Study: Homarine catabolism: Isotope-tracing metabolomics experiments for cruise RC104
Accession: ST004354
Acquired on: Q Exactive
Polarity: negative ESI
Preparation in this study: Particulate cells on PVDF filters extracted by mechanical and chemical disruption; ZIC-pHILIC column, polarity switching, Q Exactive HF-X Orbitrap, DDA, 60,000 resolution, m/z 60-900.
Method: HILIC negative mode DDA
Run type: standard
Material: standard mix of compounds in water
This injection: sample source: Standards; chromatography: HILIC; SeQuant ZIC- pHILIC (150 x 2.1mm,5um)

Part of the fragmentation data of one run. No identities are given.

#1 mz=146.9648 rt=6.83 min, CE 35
Mz:61.9871 y:100.

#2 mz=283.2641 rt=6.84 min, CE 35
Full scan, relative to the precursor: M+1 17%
Mz:61.9871 y:1, Mz:283.2643 y:100.

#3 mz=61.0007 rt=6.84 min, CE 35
Mz:60.9919 y:100.

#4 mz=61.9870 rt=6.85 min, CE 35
Mz:61.9871 y:100.

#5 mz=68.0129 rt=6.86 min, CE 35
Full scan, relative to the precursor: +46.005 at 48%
Mz:50.0024 y:34, Mz:65.9973 y:5, Mz:68.0129 y:100.

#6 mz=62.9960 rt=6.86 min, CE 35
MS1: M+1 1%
Mz:60.9919 y:1, Mz:62.9961 y:100.

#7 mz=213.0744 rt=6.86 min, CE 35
Mz:63.9612 y:10, Mz:64.9690 y:20, Mz:65.9684 y:1, Mz:92.0493 y:3, Mz:93.0527 y:3, Mz:136.0428 y:3, Mz:137.0464 y:1, Mz:141.0006 y:4, Mz:142.0042 y:4, Mz:146.0964 y:1, Mz:147.0999 y:8, Mz:148.1122 y:1, Mz:149.1156 y:12, Mz:156.0116 y:1, Mz:157.0154 y:2, Mz:213.0780 y:100.

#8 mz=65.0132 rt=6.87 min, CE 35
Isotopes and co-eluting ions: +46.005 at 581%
Mz:64.0054 y:4, Mz:64.9690 y:1, Mz:65.0133 y:100.

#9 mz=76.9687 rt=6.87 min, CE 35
Mz:59.9661 y:4, Mz:59.9841 y:6, Mz:76.9688 y:100.

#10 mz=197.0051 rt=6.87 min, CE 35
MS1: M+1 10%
Mz:134.0223 y:8, Mz:157.0123 y:100.

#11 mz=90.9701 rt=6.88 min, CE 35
Mz:50.0024 y:50, Mz:58.9901 y:3, Mz:63.8832 y:2, Mz:64.0181 y:10, Mz:65.0133 y:5, Mz:74.9896 y:42, Mz:75.9610 y:11, Mz:90.9702 y:100.

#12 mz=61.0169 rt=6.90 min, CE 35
Mz:60.9919 y:100.

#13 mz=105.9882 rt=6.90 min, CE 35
Mz:59.9953 y:25, Mz:64.0180 y:83, Mz:65.0133 y:100, Mz:79.0289 y:6.

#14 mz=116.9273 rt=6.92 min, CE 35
Mz:73.0283 y:5, Mz:74.8875 y:1, Mz:90.0086 y:8, Mz:90.9702 y:1, Mz:99.9246 y:18, Mz:116.9274 y:100.

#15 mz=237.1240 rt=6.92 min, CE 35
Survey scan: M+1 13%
Mz:134.0222 y:3, Mz:157.0123 y:39, Mz:193.1339 y:7, Mz:197.0053 y:6, Mz:237.1242 y:100.

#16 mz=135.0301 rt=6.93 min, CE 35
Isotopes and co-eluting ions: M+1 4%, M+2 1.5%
Mz:65.0133 y:4, Mz:92.0242 y:91, Mz:135.0302 y:100.

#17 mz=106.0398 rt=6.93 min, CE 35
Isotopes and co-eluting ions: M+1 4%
Mz:59.9953 y:8, Mz:64.0180 y:9, Mz:65.0133 y:15, Mz:103.9189 y:1, Mz:106.0399 y:100.

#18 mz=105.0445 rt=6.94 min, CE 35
Mz:58.0143 y:2, Mz:59.9953 y:7, Mz:63.0429 y:2, Mz:64.0181 y:32, Mz:65.0133 y:7, Mz:66.9443 y:2, Mz:73.0515 y:2, Mz:87.9239 y:5, Mz:105.0446 y:100.

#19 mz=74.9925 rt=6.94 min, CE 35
Mz:59.9661 y:4, Mz:60.9909 y:1, Mz:61.9338 y:1, Mz:74.9926 y:100.

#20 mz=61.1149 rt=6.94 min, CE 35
Mz:60.9919 y:100.

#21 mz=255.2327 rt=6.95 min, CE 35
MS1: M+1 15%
Mz:134.0224 y:1, Mz:157.0124 y:5, Mz:175.0105 y:3, Mz:215.0035 y:1, Mz:255.2330 y:100.

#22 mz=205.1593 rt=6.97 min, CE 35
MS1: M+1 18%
Mz:56.9946 y:4, Mz:59.9840 y:1, Mz:61.9871 y:1, Mz:166.0535 y:4, Mz:189.1279 y:1, Mz:205.1593 y:100.

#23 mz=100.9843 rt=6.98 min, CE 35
Mz:56.9946 y:100, Mz:57.0334 y:35, Mz:60.9919 y:37, Mz:74.9926 y:94.

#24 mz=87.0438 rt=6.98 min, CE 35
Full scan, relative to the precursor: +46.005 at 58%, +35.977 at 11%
Mz:61.0022 y:3, Mz:73.0302 y:3, Mz:74.9596 y:3, Mz:75.0400 y:5, Mz:81.8782 y:3, Mz:87.0439 y:100.

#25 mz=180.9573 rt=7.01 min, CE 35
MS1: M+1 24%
Mz:61.9872 y:10, Mz:74.9926 y:100, Mz:80.9157 y:6, Mz:95.9750 y:10, Mz:140.9647 y:45, Mz:158.9754 y:15, Mz:180.9572 y:4.

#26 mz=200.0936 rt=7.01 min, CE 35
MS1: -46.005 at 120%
Mz:51.0058 y:40, Mz:61.9872 y:100, Mz:65.0135 y:65, Mz:71.0248 y:50, Mz:93.1053 y:54, Mz:102.9082 y:51, Mz:173.0462 y:54, Mz:173.0824 y:91, Mz:200.0938 y:94.

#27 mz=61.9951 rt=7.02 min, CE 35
Mz:61.9872 y:100.

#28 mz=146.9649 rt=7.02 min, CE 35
Mz:61.9871 y:100.

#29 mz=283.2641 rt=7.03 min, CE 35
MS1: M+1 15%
Mz:61.9871 y:1, Mz:283.2642 y:100.

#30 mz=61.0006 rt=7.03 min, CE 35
Mz:60.9919 y:100.
